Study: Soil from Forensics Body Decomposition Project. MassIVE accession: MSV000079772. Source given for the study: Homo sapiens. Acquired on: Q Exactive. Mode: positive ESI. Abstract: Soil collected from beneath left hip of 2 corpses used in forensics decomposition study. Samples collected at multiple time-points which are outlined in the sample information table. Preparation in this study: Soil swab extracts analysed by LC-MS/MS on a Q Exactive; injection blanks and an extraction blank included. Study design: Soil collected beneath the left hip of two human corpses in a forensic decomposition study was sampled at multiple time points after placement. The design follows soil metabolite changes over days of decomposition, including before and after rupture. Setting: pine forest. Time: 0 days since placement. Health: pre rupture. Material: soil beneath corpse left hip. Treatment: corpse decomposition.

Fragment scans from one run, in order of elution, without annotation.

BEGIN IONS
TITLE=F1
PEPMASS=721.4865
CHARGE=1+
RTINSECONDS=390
75.0273 6
77.0424 11
79.0215 7
83.0862 7
91.0579 58
93.0381 12
105.0733 26
119.0888 8
129.1111 6
133.1043 21
147.1199 100
148.1230 8
161.1378 8
165.1304 7
171.0160 4
217.1980 25
218.2042 5
231.2137 11
721.4789 13
END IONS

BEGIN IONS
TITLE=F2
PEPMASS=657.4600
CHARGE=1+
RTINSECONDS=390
81.0713 9
83.0869 7
89.0613 8
95.0172 6
95.0870 13
97.1026 7
109.1027 10
127.0743 9
153.0036 12
155.0212 18
157.0173 7
171.0138 100
172.0164 24
172.9962 5
173.0128 36
357.2036 22
407.3006 24
408.3020 18
409.3020 12
639.5453 11
END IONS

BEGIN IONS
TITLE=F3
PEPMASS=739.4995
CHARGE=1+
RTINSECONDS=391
147.1216 6
171.0139 9
197.0116 8
198.9905 6
213.0064 15
214.9856 18
229.0012 50
230.0015 8
232.9966 11
239.1125 5
247.0120 16
248.9949 4
254.9667 6
254.9992 4
267.0898 10
281.1048 12
283.0895 8
297.1006 8
299.0842 6
307.2119 15
325.0764 6
409.1720 5
433.2980 100
434.3000 38
435.2981 8
447.3460 5
579.3757 6
END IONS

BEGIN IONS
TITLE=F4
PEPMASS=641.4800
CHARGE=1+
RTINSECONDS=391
153.0055 13
155.0188 16
171.0138 97
172.0165 27
173.0133 22
197.0140 4
213.0096 8
214.9864 11
229.0013 26
247.0120 9
339.1983 4
389.2878 10
407.3010 13
408.3035 12
409.3009 10
447.3529 4
601.4866 46
602.4896 12
641.4761 100
END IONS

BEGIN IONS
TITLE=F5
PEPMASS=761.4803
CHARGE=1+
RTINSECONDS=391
76.8930 1
81.0707 2
89.0610 1
97.1023 1
100.1132 3
109.1019 1
111.0806 1
113.0284 1
121.8355 1
162.1371 1
171.0156 2
208.8716 1
225.0451 3
227.0240 2
229.0044 2
255.0047 2
268.9817 3
355.4335 1
382.8107 1
413.2728 1
461.3407 1
547.1288 1
558.8456 1
636.5347 2
642.3939 1
677.5036 2
726.5885 2
761.4832 100
END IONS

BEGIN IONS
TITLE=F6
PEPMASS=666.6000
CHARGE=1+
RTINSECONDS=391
153.0057 11
155.0214 22
171.0167 100
172.0168 11
391.3057 11
643.5870 7
644.5872 5
END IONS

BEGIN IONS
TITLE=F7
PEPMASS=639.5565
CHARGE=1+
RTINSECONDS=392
153.0032 14
155.0189 15
171.0138 100
172.0135 11
173.0090 4
407.3006 16
408.3030 6
639.5562 17
END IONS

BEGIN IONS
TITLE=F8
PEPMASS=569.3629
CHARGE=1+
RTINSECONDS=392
89.0601 8
209.0478 100
210.0483 8
293.1414 20
461.3297 11
547.4390 23
548.4403 4
569.3685 15
END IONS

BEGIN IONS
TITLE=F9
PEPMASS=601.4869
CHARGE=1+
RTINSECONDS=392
197.0115 18
198.9910 11
213.0064 31
214.0060 7
214.9855 40
215.9858 7
229.0013 100
230.0015 17
230.9800 8
230.9994 5
232.9961 23
247.0117 35
248.0117 7
248.9895 8
267.0897 11
281.1045 11
283.0829 8
297.1002 6
299.0783 5
601.4861 60
END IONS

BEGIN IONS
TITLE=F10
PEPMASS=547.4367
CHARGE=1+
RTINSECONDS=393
81.0711 8
89.0609 9
97.1027 5
109.1026 5
135.1180 4
147.1187 4
209.0479 100
210.0515 21
225.0441 4
293.1466 26
492.7452 6
END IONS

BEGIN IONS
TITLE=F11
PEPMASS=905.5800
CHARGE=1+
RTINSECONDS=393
123.1185 4
133.0871 3
229.0046 4
231.0003 4
300.7344 3
359.2207 3
576.8819 4
905.5802 100
END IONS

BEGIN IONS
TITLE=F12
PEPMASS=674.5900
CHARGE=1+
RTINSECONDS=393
153.0053 9
155.0189 17
171.0138 100
172.0165 11
173.0135 4
405.2844 5
407.3005 29
408.3027 9
639.5555 29
640.5578 20
641.5583 4
END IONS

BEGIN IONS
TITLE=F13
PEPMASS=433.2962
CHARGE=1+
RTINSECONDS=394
89.0610 8
98.9846 100
149.0249 5
197.0120 9
213.0062 16
214.9888 18
229.0014 48
230.0011 10
232.9967 11
247.0120 16
248.9937 5
267.0941 9
281.1099 8
387.1483 7
433.2969 27
END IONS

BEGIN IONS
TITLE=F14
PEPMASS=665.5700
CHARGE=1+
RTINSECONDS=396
153.0033 10
155.0189 22
171.0138 100
172.0164 5
391.3058 15
643.5869 14
665.5710 15
END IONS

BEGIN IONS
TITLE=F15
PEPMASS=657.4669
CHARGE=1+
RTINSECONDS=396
81.0712 6
89.0609 6
95.0175 7
95.0869 7
109.1026 6
133.0870 5
153.0054 9
155.0212 14
157.0170 7
171.0139 80
172.0167 18
173.0130 27
407.3006 12
408.3029 14
447.3526 5
639.5616 6
640.5494 4
657.4706 100
END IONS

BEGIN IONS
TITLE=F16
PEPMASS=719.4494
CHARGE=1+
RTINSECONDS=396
75.0270 2
77.0429 3
83.0867 2
91.0579 22
93.0381 6
95.0867 2
105.0745 7
119.0900 2
129.1110 2
133.1061 6
147.1198 35
161.1361 2
171.0158 2
217.2017 10
231.2171 6
626.2557 1
719.4515 100
END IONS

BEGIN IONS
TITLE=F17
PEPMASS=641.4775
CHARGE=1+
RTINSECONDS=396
153.0036 9
155.0189 11
171.0138 62
172.0164 16
173.0133 16
197.0139 4
213.0064 7
214.9856 8
229.0013 23
232.9999 5
247.0160 5
389.2967 5
390.2970 3
407.3067 5
408.3105 5
409.3074 3
447.3548 4
601.4880 12
641.4773 100
END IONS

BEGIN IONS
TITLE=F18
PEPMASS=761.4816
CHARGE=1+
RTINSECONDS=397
91.0584 1
95.0866 1
100.1129 2
101.9187 1
109.1027 1
121.1027 1
147.0433 1
149.1037 1
171.0152 1
225.0465 1
227.0233 1
229.0041 1
261.8986 1
301.0624 1
323.2440 1
365.9617 1
515.4911 1
761.4825 100
END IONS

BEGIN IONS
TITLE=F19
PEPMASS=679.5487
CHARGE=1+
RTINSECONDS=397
385.2449 1
439.2114 1
495.2642 1
551.3392 1
607.4036 1
679.5481 100
END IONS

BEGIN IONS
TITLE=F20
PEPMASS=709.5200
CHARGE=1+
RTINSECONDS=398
81.0712 9
82.1106 7
89.0606 18
95.0866 11
133.0870 8
171.0152 11
200.2399 9
225.0450 13
227.0249 14
262.9166 8
276.2735 8
289.8783 8
379.2368 9
379.3206 49
380.3176 10
455.2994 84
469.3244 13
497.3498 10
511.3354 54
512.3306 18
525.3496 17
526.3528 10
530.0276 9
641.5027 10
652.5847 8
691.5112 27
691.6147 100
692.5111 16
692.6107 62
693.5265 13
END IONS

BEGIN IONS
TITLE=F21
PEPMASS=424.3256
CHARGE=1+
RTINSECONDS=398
85.1025 23
89.0611 100
95.0862 4
97.1023 4
109.1022 7
133.0859 56
167.0580 20
177.1140 11
239.1488 37
365.2010 15
379.3048 41
380.3147 5
END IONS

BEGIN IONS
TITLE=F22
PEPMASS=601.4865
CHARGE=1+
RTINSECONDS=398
197.0114 17
198.9909 11
213.0063 30
214.0069 5
214.9855 43
215.9855 7
229.0012 100
230.0014 18
230.9801 7
230.9992 4
232.9962 21
247.0116 32
248.0117 5
248.9894 8
267.0894 9
281.1049 11
283.0841 6
297.1000 5
299.0784 5
447.3469 4
601.4860 56
END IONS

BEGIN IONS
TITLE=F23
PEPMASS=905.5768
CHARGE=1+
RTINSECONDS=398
242.0098 2
247.9825 2
287.7899 2
306.0604 2
560.0062 2
905.5795 100
END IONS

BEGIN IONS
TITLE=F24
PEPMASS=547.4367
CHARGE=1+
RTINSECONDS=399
89.0610 7
133.0874 6
200.2404 23
209.0478 100
210.0527 17
211.0474 7
293.1464 17
294.1491 6
461.3386 7
END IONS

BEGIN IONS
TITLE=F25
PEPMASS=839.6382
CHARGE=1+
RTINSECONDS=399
89.0606 2
123.0816 2
135.0557 1
218.9359 1
246.7191 1
335.3688 1
521.9796 1
585.7140 2
677.5363 2
821.6375 2
839.6367 100
END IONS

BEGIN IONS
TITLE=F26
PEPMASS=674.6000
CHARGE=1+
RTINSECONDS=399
153.0054 9
155.0189 13
171.0138 100
172.0165 10
173.0134 4
200.2372 33
201.2439 5
405.2851 5
407.3004 35
408.3018 11
639.5555 36
640.5578 22
641.5579 6
END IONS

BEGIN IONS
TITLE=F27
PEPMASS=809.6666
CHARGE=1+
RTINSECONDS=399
117.0918 1
193.9468 1
214.9897 2
229.0041 4
254.9656 1
281.3359 1
396.2319 1
617.6196 1
623.6658 1
769.6854 3
809.6670 100
END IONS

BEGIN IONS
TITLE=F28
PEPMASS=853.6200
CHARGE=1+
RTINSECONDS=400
91.0587 4
199.8315 2
214.8365 2
225.0450 2
536.9467 2
614.6896 2
619.4739 3
805.1441 3
853.6168 100
END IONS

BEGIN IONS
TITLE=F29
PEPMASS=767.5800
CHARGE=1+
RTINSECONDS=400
211.0318 1
213.0091 2
214.9871 3
229.0011 12
232.9989 2
247.0129 2
250.2976 2
257.1545 1
497.4181 1
523.0568 1
681.5578 2
767.5807 100
END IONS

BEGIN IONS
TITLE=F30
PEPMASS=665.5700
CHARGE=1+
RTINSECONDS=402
153.0031 12
155.0189 20
171.0137 100
172.0131 5
391.3053 17
643.5870 14
665.5714 28
END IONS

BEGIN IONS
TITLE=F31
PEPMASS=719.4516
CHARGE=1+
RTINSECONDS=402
75.0271 2
79.0223 2
83.0866 3
91.0579 26
93.0379 3
105.0682 2
105.0733 10
123.1182 2
133.1056 7
147.1198 27
161.1366 2
165.1316 2
200.2393 3
217.2017 10
231.2156 2
254.9650 2
330.2553 1
356.0786 2
447.3519 2
513.1076 2
719.4506 100
END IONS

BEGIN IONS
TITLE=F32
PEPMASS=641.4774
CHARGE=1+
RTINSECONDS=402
153.0055 2
155.0188 3
171.0137 16
172.0164 5
173.0135 4
197.0132 1
213.0096 2
214.9887 2
229.0013 5
247.0150 2
389.2971 2
407.3064 2
408.3113 1
409.3082 1
601.4846 7
602.5012 2
641.4775 100
END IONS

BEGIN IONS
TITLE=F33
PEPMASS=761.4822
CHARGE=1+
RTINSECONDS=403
761.2928 3
761.4831 100
END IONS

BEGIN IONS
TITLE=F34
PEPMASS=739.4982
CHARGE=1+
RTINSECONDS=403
91.0588 5
147.1198 8
171.0161 14
197.0113 16
198.9911 9
209.0512 6
213.0063 25
214.9855 34
215.9888 5
225.0456 5
227.0252 6
228.9796 6
229.0011 90
230.0012 16
230.9797 8
232.9965 14
239.1126 8
240.9865 7
247.0117 21
248.9948 10
254.9625 10
255.0021 5
267.0895 17
268.9826 6
281.1053 19
283.0836 13
297.1001 12
299.0847 8
307.2116 16
325.0832 8
409.1790 6
433.2976 100
434.2998 42
435.2960 8
447.3548 5
579.3866 6
END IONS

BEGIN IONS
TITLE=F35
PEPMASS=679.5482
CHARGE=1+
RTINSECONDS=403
495.2741 1
679.5480 100
END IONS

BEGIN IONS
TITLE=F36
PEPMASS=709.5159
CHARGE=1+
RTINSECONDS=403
89.0608 31
171.0150 14
200.2394 21
225.0452 14
328.0991 10
379.2343 15
379.3216 60
380.3206 17
428.9581 9
455.2961 84
511.3356 60
512.3342 16
525.3453 31
539.3690 11
553.3711 16
641.4826 12
691.5119 33
691.6125 100
692.5113 18
692.6088 68
693.5302 15
END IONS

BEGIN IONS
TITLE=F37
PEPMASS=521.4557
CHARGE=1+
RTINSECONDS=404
95.0864 1
109.1023 2
130.1603 1
133.0870 1
167.0571 2
200.2395 1
223.0651 3
225.0447 2
283.0332 1
299.0667 7
300.0666 2
301.0625 2
381.3300 9
521.4537 100
END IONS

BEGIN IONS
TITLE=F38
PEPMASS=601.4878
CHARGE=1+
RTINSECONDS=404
197.0116 17
198.9907 11
213.0062 29
214.0069 6
214.9854 39
215.9857 6
229.0012 100
230.0016 16
230.9799 7
230.9990 5
231.0185 4
232.9962 23
247.0117 31
248.0119 5
248.9896 7
267.0897 9
281.1044 11
283.0841 6
297.1003 7
299.0767 5
383.3149 4
601.4852 72
END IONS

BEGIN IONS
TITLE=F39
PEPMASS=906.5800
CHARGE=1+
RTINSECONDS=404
77.9115 1
108.8957 1
460.0192 1
533.2087 1
547.4858 1
756.0179 1
906.5825 100
END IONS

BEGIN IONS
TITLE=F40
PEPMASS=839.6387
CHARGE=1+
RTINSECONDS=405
116.8558 1
228.2905 1
292.9828 2
387.8610 1
447.2626 1
839.6372 100
END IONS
